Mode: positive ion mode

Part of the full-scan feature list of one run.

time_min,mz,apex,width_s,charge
7.65,174.128,4.3e3,3,-
7.65,225.911,3.1e3,5,-
7.66,369.210,2.2e4,2,1
7.66,353.233,4.0e3,2,-
7.66,166.104,4.0e3,7,-
7.66,385.182,3.8e3,3,-
7.66,247.167,4.6e3,4,-
7.67,506.356,4.5e3,3,1
7.68,645.298,5.1e3,16,1
7.68,169.026,3.9e3,12,-
7.68,511.202,3.8e3,3,1
7.68,623.315,2.3e4,14,1
7.68,437.194,8.9e3,8,1
7.68,443.216,7.5e3,3,-
7.68,614.447,6.5e3,3,1
7.68,259.242,4.4e3,3,-
7.68,414.270,3.8e3,13,-
7.68,165.123,3.2e3,3,-
7.68,105.070,3.0e3,3,-
7.68,574.383,3.0e3,3,-
7.68,757.392,2.9e3,3,-
7.68,345.240,2.8e3,3,-
7.68,518.319,2.8e3,3,-
7.69,768.582,2.4e4,3,1
7.69,756.550,2.1e4,3,1
7.69,794.598,1.8e4,3,1
7.69,546.486,1.6e4,3,1
7.69,850.553,1.4e4,3,1
7.69,335.164,1.3e4,4,1
7.69,835.663,1.3e4,3,-
7.69,344.242,9.2e3,3,1
7.69,776.516,8.8e3,2,1
7.69,807.572,7.5e3,13,-
7.69,175.146,7.4e3,3,-
7.69,189.164,6.6e3,3,-
7.69,854.563,6.1e3,3,1
7.69,537.216,5.8e3,3,-
7.69,193.158,5.5e3,3,-
7.69,207.173,5.2e3,3,-
7.69,147.117,4.9e3,3,-
7.69,851.552,4.9e3,3,-
7.69,163.147,4.8e3,3,-
7.69,179.142,4.5e3,3,-
7.69,303.216,4.4e3,3,1
7.69,133.100,4.3e3,2,-
7.69,723.495,4.3e3,4,-
7.69,689.403,3.8e3,3,-
7.69,820.614,3.5e3,3,-
7.69,334.166,3.5e3,3,-
7.69,485.200,3.3e3,3,-
7.69,941.610,3.3e3,3,1
7.69,119.084,3.2e3,3,-
7.69,818.596,3.0e3,3,1
7.69,463.213,2.9e3,9,-
7.69,109.102,2.8e3,1,-
7.69,361.234,1.7e4,55,-
7.69,393.199,1.6e4,3,1
7.69,834.595,1.1e4,3,-
7.69,461.187,9.3e3,3,-
7.69,639.387,8.9e3,3,1
7.69,766.564,8.0e3,3,1
7.69,360.220,8.0e3,3,-
7.69,798.545,7.8e3,3,1
7.69,832.580,7.4e3,4,-
7.69,495.245,6.5e3,3,-
7.69,161.132,6.3e3,3,-
7.69,341.160,6.2e3,3,-
7.69,876.569,6.1e3,4,1
7.69,149.131,5.3e3,2,-
7.69,742.564,4.9e3,2,-
7.69,833.649,4.8e3,3,-
7.69,221.227,4.4e3,2,-
7.69,709.375,4.3e3,2,1
7.69,465.237,3.8e3,4,-
7.69,775.363,3.7e3,2,-
7.69,546.351,3.5e3,3,-
7.69,837.669,3.0e3,3,-
7.69,896.535,2.9e3,3,1
7.69,498.451,2.8e3,2,-
7.69,473.142,2.7e3,3,-
7.70,707.376,9.8e3,3,-
7.70,824.555,3.9e3,4,-
7.70,709.494,3.9e3,29,1
7.70,218.151,3.8e3,58,-
7.71,621.438,1.0e4,81,-
7.71,362.241,3.8e3,9,-
7.71,457.345,3.0e3,6,-
7.71,265.250,1.0e4,3,1
7.72,357.299,1.0e4,3,1
7.72,424.485,3.0e3,3,-
7.72,429.299,5.4e3,3,1
7.72,424.490,3.0e3,3,-
7.73,537.339,2.4e4,23,-
7.73,340.295,5.8e3,4,-
7.73,338.344,5.0e3,5,-
7.73,716.552,4.2e3,2,-
7.73,758.566,3.8e3,14,-
7.73,133.063,3.3e3,29,-
7.73,353.264,5.3e3,3,-
7.74,415.236,5.7e3,3,1
7.74,185.115,6.9e3,82,-
7.76,672.520,5.0e3,3,1
7.76,812.614,3.2e3,3,-
7.77,515.357,2.7e3,52,-
7.78,147.930,4.0e3,11,-
7.78,762.586,3.9e3,3,-
7.78,628.499,6.7e3,3,-
7.78,445.329,3.3e3,3,-
7.79,554.319,6.9e3,4,1
7.79,492.345,6.7e3,3,-
7.79,369.335,4.8e3,4,-
7.79,548.302,3.6e3,3,1
7.79,247.167,3.2e3,4,-
7.79,210.127,1.2e4,3,1
7.80,584.472,7.6e3,3,1
7.80,256.263,3.1e3,3,-
7.80,163.099,3.1e3,9,-
7.80,104.106,8.2e3,6,-
7.80,217.104,7.4e3,12,-
7.80,665.466,6.9e3,44,-
7.80,589.430,3.2e3,3,1
7.80,560.407,2.7e3,10,-
7.81,577.412,1.3e4,75,-
7.81,338.340,5.6e3,10,-
7.81,460.271,3.6e3,9,-
7.81,387.182,1.1e4,3,1
7.81,369.209,4.5e3,2,1
7.81,762.601,4.3e3,11,-
7.81,280.098,3.8e3,17,-
7.81,768.576,3.3e3,1,-
7.81,624.317,2.9e3,11,-
7.82,165.990,9.9e3,65,-
7.82,229.139,5.9e3,2,-
7.82,512.502,2.3e4,4,1
7.82,265.253,2.3e4,3,1
7.82,540.445,8.2e3,3,-
7.82,545.402,3.6e3,3,-
7.83,441.252,7.0e3,3,1
7.83,518.360,3.2e3,4,-
7.83,558.352,2.4e4,3,-
7.83,395.350,2.9e3,4,-
7.84,537.350,2.3e4,2,-
7.84,438.498,5.9e3,3,1
7.84,580.331,5.3e3,2,-
7.84,496.420,6.2e3,3,-
7.84,501.375,6.0e3,3,1
7.85,578.416,2.5e4,4,1
7.85,600.399,1.4e4,3,1
7.85,484.471,6.6e3,3,-
7.85,345.207,6.3e3,3,1
7.85,768.583,5.2e3,3,1
7.85,351.226,1.3e4,3,1
7.85,538.343,6.7e3,25,-
7.85,289.250,6.5e3,2,-
7.85,366.188,3.0e3,3,-
7.86,91.505,1.5e4,26,-
7.86,457.351,9.9e3,3,1
7.86,452.396,3.2e3,3,-
7.86,419.213,2.9e3,3,-
7.87,371.099,1.0e4,2,1
7.87,355.070,8.0e3,2,1
7.87,391.341,3.3e3,3,-
7.87,248.055,3.0e3,24,-
7.88,559.130,2.5e4,2,1
7.88,539.348,1.7e4,3,1
7.88,494.317,7.7e3,27,-
7.88,99.513,1.3e4,24,-
7.88,186.981,6.0e3,25,-
7.88,369.295,4.4e3,3,1
7.88,167.986,4.2e3,31,-
7.89,445.336,3.7e3,23,-
7.89,91.008,3.4e3,23,-
7.89,100.510,5.4e3,25,-
7.90,98.961,1.5e4,24,-
7.91,147.928,5.4e3,3,-
7.91,832.588,5.1e3,10,-
7.91,229.139,6.7e3,4,-
7.91,142.988,5.7e3,25,-
7.91,145.954,3.9e3,24,-
7.92,184.985,1.5e4,24,1
7.92,140.995,1.3e4,26,-
7.92,118.122,9.2e3,5,-
7.92,69.994,3.8e3,23,-
7.92,460.270,3.5e3,13,-
7.92,744.561,3.1e3,7,-
7.92,230.141,2.7e3,15,-
7.93,551.347,7.9e3,3,1
7.93,565.362,2.5e4,3,1
7.93,143.959,8.5e3,25,-
7.93,100.957,5.9e3,25,-
7.93,134.117,3.7e3,23,-
7.94,229.142,6.9e3,4,-
7.94,452.517,5.3e3,3,1
7.94,236.070,4.8e3,13,-
7.94,284.910,3.7e3,38,-
7.94,428.334,7.8e3,13,-
7.94,328.319,5.0e3,3,1
7.95,472.363,7.1e3,13,-
7.95,560.413,3.4e3,9,-
7.95,384.309,3.1e3,19,-
7.95,217.107,8.7e3,6,-
7.96,217.104,9.1e3,4,-
7.97,166.104,5.6e3,17,-
7.97,604.435,4.0e3,8,-
7.97,722.510,2.8e3,30,-
7.98,494.588,1.9e4,3,-
7.98,118.065,8.7e3,15,-
7.98,322.347,6.3e3,4,1
7.98,744.565,2.8e3,7,-
7.99,667.557,5.0e3,4,1
7.99,280.098,4.0e3,8,-
8.00,194.153,1.5e4,55,-
8.00,196.312,4.1e3,54,-
8.00,732.550,2.8e3,16,-
8.01,284.298,1.6e4,1,-
8.01,312.330,7.9e3,2,-
8.01,310.313,6.1e3,1,-
8.01,280.095,4.3e3,9,-
8.01,768.577,7.6e3,4,-
8.01,111.020,5.7e3,28,-
8.01,371.226,4.6e3,3,-
8.01,282.277,2.9e3,4,-
8.02,564.339,1.0e4,4,-
8.02,704.521,1.0e4,28,1
8.02,772.617,4.5e3,32,-
8.02,445.230,4.3e3,2,-
8.02,387.197,4.3e3,3,1
8.02,400.304,3.8e3,72,-
8.02,678.505,3.7e3,20,1
8.02,499.316,2.8e3,3,-
8.02,518.356,1.8e4,4,1
8.02,758.561,7.5e3,22,-
8.02,746.598,6.2e3,48,1
8.02,813.682,4.3e3,37,1
8.02,540.339,3.8e3,4,-
8.02,562.422,3.7e3,4,1
8.02,360.322,3.5e3,6,-
8.02,498.490,3.2e3,4,-
8.03,166.102,5.3e3,3,-
8.03,406.534,2.7e3,3,-
8.03,422.303,6.5e3,7,1
8.04,762.600,4.9e3,11,1
8.04,591.375,2.8e3,2,-
8.04,677.549,4.5e3,13,-
8.05,538.424,1.8e4,3,1
8.05,560.406,1.1e4,6,1
8.05,217.104,7.4e3,2,-
8.05,466.535,5.0e3,3,-
8.05,220.023,3.7e3,25,-
8.06,444.331,1.5e4,85,-
8.06,522.387,5.3e3,6,-
8.06,247.167,3.7e3,14,-
8.06,540.534,2.4e4,3,1
8.07,329.270,4.0e3,10,2
8.07,867.540,3.8e3,36,1
8.07,627.538,3.0e3,3,1
8.08,199.188,7.8e3,82,-
8.08,603.381,3.3e3,3,-
8.08,564.438,8.2e3,4,1
8.08,169.026,6.0e3,16,-
8.08,461.265,4.7e3,7,-
8.09,586.418,6.6e3,4,1
8.09,167.991,3.2e3,15,-
8.09,638.448,2.9e3,6,-
8.09,395.219,2.4e4,3,1
8.09,104.107,4.5e3,12,-
8.09,766.544,3.9e3,6,-
8.09,489.233,2.9e3,15,-
8.09,393.216,2.8e3,4,-
8.10,713.444,4.7e3,44,1
8.10,340.292,3.5e3,15,-
8.11,184.072,7.2e3,23,-
8.12,516.351,4.3e3,3,-
8.13,546.389,1.2e4,5,1
8.14,625.390,2.0e4,18,1
8.14,339.288,1.7e4,11,-
8.14,568.372,7.4e3,4,1
8.14,217.104,6.9e3,2,-
8.14,519.308,3.3e3,3,-
8.14,824.554,2.7e3,18,-
8.14,413.266,2.1e4,13,1
8.14,380.208,1.9e4,3,1
8.14,835.662,1.1e4,4,-
8.14,850.552,1.1e4,3,1
8.14,766.556,9.8e3,3,-
8.14,846.522,6.9e3,4,-
8.14,776.523,6.0e3,3,-
8.14,337.104,5.1e3,37,-
8.14,511.220,5.0e3,3,1
8.14,247.244,4.8e3,2,-
8.14,697.793,4.6e3,2,-
8.14,341.180,4.2e3,4,-
8.14,283.261,4.1e3,4,-
8.14,463.209,3.5e3,3,-
8.14,557.218,3.1e3,10,-
8.14,824.532,3.1e3,2,-
8.14,863.507,2.7e3,22,1
8.15,832.579,1.9e4,14,1
8.15,794.596,1.8e4,3,1
8.15,700.488,1.5e4,3,-
8.15,834.595,1.4e4,3,-
8.15,563.231,1.2e4,3,-
8.15,820.517,9.8e3,5,1
8.15,782.846,9.6e3,3,-
8.15,872.535,8.6e3,3,1
8.15,896.534,7.6e3,4,1
8.15,790.541,7.4e3,4,1
8.15,437.195,6.7e3,30,1
8.15,483.245,6.6e3,3,1
8.15,638.451,6.0e3,3,1
8.15,798.544,5.9e3,4,-
8.15,469.229,5.4e3,2,-
8.15,742.564,5.3e3,3,-
8.15,461.266,4.9e3,8,-
8.15,876.564,4.9e3,4,1
8.15,765.513,4.6e3,3,-
8.15,745.481,4.5e3,3,-
8.15,804.838,4.1e3,2,-
8.15,844.522,3.8e3,6,1
8.15,880.577,3.7e3,4,-
8.15,818.598,3.5e3,4,-
8.15,792.581,3.5e3,3,-
8.15,670.419,3.4e3,15,1
8.15,878.576,3.1e3,4,1
8.15,870.528,3.0e3,6,-
8.15,719.460,2.8e3,4,1
8.15,711.406,2.7e3,3,-
8.15,766.564,1.0e4,3,1
8.15,301.075,9.2e3,11,1
8.15,327.225,5.5e3,3,-
8.15,770.498,5.4e3,9,1
8.15,378.211,5.1e3,4,-
8.15,833.581,5.1e3,11,-
8.15,362.237,4.1e3,40,-
8.15,740.529,3.7e3,6,-
8.15,463.202,3.7e3,4,-
8.15,630.447,3.2e3,3,1
8.15,441.298,2.9e3,12,-
8.15,480.549,2.7e3,3,1
8.16,681.572,1.1e4,3,1
8.16,774.541,4.0e3,10,-
8.16,913.524,3.1e3,17,-
8.17,450.291,9.8e3,65,-
8.18,651.565,6.5e3,4,1
8.18,158.154,3.3e3,80,-
8.19,665.466,5.8e3,14,-
8.19,748.524,3.9e3,22,-
8.20,236.070,5.4e3,10,-
8.20,365.302,4.3e3,3,-
8.20,772.618,3.0e3,15,-
8.21,383.203,1.3e4,24,1
8.21,512.502,7.5e3,4,1
8.21,229.139,7.2e3,16,-
8.21,719.627,3.8e3,4,1
8.22,236.073,5.7e3,5,-
8.22,762.586,3.5e3,3,-
8.22,351.288,5.6e3,2,-
8.23,452.317,3.7e3,3,1
8.23,421.234,3.3e3,22,-
8.23,451.316,1.7e4,3,1
8.23,136.021,5.1e3,170,-
8.24,359.240,6.6e3,68,1
8.24,445.338,3.2e3,3,-
8.25,494.564,1.0e4,4,1
8.26,762.602,3.1e3,5,-
8.26,546.397,3.0e3,4,-
8.27,236.073,5.3e3,2,-
8.28,230.138,2.8e3,3,-
8.28,768.567,3.5e3,8,-
8.28,460.271,2.9e3,23,-
8.29,279.092,2.2e4,99,1
8.29,166.105,7.2e3,119,-
8.29,357.137,6.8e3,76,-
8.29,354.284,6.4e3,68,-
8.29,568.566,3.2e3,5,1
8.30,336.324,1.3e4,3,1
8.30,190.106,3.3e3,48,-
8.30,428.335,7.3e3,23,-
8.30,384.309,3.1e3,23,-
8.31,568.428,8.0e3,3,1
8.31,610.576,4.5e3,3,1
8.32,280.095,3.8e3,3,-
8.32,164.118,3.0e3,45,-
8.33,516.386,3.9e3,23,-
8.33,149.081,5.4e3,52,-
8.33,399.249,2.8e3,25,-
8.34,217.104,9.9e3,23,-
8.34,163.097,4.0e3,125,-
8.36,218.148,2.9e3,4,-
8.37,341.303,8.7e3,3,1
8.37,779.537,6.9e3,8,-
8.37,312.090,5.0e3,4,1
8.38,425.213,9.7e3,51,1
8.39,371.099,4.0e3,3,1
8.39,633.150,9.2e3,3,1
8.39,355.070,3.7e3,2,-
8.41,831.567,8.0e3,24,-
8.42,415.219,3.2e3,21,-
8.42,284.292,3.1e3,3,-
8.43,585.266,4.6e3,3,1
